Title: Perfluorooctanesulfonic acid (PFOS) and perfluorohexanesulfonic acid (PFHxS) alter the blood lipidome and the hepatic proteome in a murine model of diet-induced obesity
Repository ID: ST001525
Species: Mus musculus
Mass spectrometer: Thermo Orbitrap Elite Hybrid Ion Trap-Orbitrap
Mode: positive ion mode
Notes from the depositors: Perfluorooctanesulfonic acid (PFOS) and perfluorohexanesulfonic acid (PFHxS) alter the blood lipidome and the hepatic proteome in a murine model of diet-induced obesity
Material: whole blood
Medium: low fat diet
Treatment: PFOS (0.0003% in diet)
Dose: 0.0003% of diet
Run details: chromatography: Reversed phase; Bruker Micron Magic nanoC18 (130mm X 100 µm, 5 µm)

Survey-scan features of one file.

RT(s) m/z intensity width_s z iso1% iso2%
129 399.080 1.2e6 21 2 66 -
129 467.102 8.2e5 18 - - -
129 465.083 8.0e5 17 2 70 -
129 539.602 7.1e5 15 2 69 -
129 362.071 7.0e5 21 2 68 -
129 649.115 6.6e5 22 - - -
129 462.146 6.5e5 18 - - -
129 470.994 5.2e5 16 - - -
129 485.047 4.2e5 12 - - -
129 530.138 4.0e5 30 - - -
129 487.025 3.6e5 16 - - -
129 411.027 3.3e5 16 - - -
129 704.192 2.9e5 24 - - -
133 501.078 1.5e6 24 1 30 20
133 619.098 5.3e5 30 - - -
133 478.329 4.3e5 23 - - -
143 423.227 1.0e5 11 - - -
143 351.091 8.0e4 11 - - -
147 365.106 4.1e5 49 - - -
160 439.073 3.7e4 29 1 10 -
164 393.298 9.4e4 24 1 18 -
164 395.047 6.2e4 29 1 8 -
164 393.083 4.3e4 39 - - -
179 1072.306 5.3e4 25 1 98 89
184 536.165 9.9e4 29 1 35 21
184 610.184 4.7e4 29 1 42 27
186 462.147 5.0e4 29 1 25 19
198 1037.270 6.7e4 21 1 99 93
271 610.184 4.5e4 138 1 47 -
282 536.165 8.1e4 142 1 38 25
288 1072.307 3.6e4 21 1 94 89
297 1037.270 4.5e4 20 1 101 90
1209 521.257 3.6e4 12 1 18 3
1250 565.283 8.5e4 10 1 24 4
1250 560.328 6.4e4 12 1 25 4
1252 543.301 5.6e4 14 1 25 5
1260 520.333 5.4e4 11 1 24 4
1260 525.288 5.0e4 12 1 20 4
1290 604.354 1.1e5 12 1 26 5
1290 609.309 1.1e5 11 1 28 6
1290 587.327 8.4e4 12 1 28 5
1298 564.359 9.7e4 11 1 23 4
1298 569.314 6.7e4 11 1 25 5
1298 547.332 4.7e4 13 1 25 5
1307 536.165 1.3e5 773 1 38 22
1307 356.069 4.7e4 48 - - -
1307 357.067 3.7e4 37 1 4 -
1310 467.102 8.9e4 608 1 25 18
1310 503.108 8.9e4 1487 1 34 23
1310 610.184 5.9e4 788 1 42 25
1314 462.147 6.3e4 857 1 24 -
1316 446.120 1.2e5 605 - - -
1316 519.139 1.1e5 1813 1 38 24
1316 447.117 6.8e4 1792 - - -
1318 393.298 3.9e4 29 - - -
1322 648.380 1.1e5 16 1 29 6
1322 653.335 9.0e4 16 1 29 6
1322 631.353 6.1e4 16 1 29 6
1331 608.385 9.5e4 13 1 26 5
1331 613.340 5.4e4 13 1 24 5
1331 591.358 3.9e4 13 1 28 -
1355 692.406 9.2e4 13 1 33 7
1355 697.361 5.7e4 13 1 32 8
1355 675.380 3.9e4 13 1 29 7
1364 652.411 4.6e4 14 1 27 6
1385 736.432 6.4e4 14 1 30 8
1402 383.204 7.6e4 33 1 17 1
1450 545.286 4.1e4 15 2 52 -
1450 531.817 3.5e4 19 2 48 -
1453 523.304 4.7e4 19 2 46 -
1471 545.317 6.1e4 21 2 48 -
1471 553.830 3.8e4 21 2 45 -
1487 567.330 7.9e4 15 2 53 -
1487 575.843 5.0e4 15 2 62 -
1487 578.321 3.2e4 15 2 57 -
1505 589.343 9.0e4 18 2 58 -
1505 597.856 5.6e4 18 2 61 -
1505 600.334 3.4e4 18 2 57 -
1520 611.356 9.5e4 15 2 62 -
1520 619.869 5.7e4 15 2 61 -
1520 622.347 3.3e4 15 2 61 -
1534 633.369 8.1e4 17 2 59 -
1534 641.882 5.3e4 17 2 56 -
1551 655.382 5.0e4 18 2 64 -
1551 663.895 3.4e4 18 2 59 -
1667 431.087 7.2e4 32 1 14 1
1669 413.077 5.2e4 19 1 22 3
1803 523.114 5.1e4 13 1 29 5
1891 559.131 3.8e4 8 1 34 19
2015 375.214 6.4e4 30 - - -
2031 393.298 1.0e5 40 1 17 -
2031 415.051 5.2e4 23 1 17 12
2051 359.028 1.2e5 169 - - -
2055 463.131 3.2e4 31 1 23 15
2061 412.094 1.8e5 159 - - -
2061 399.245 1.4e5 54 - - -
2061 413.091 8.6e4 163 - - -
2071 487.109 1.2e5 119 - - -
2071 487.092 1.0e5 117 1 22 13
2082 415.051 5.1e4 16 - - -
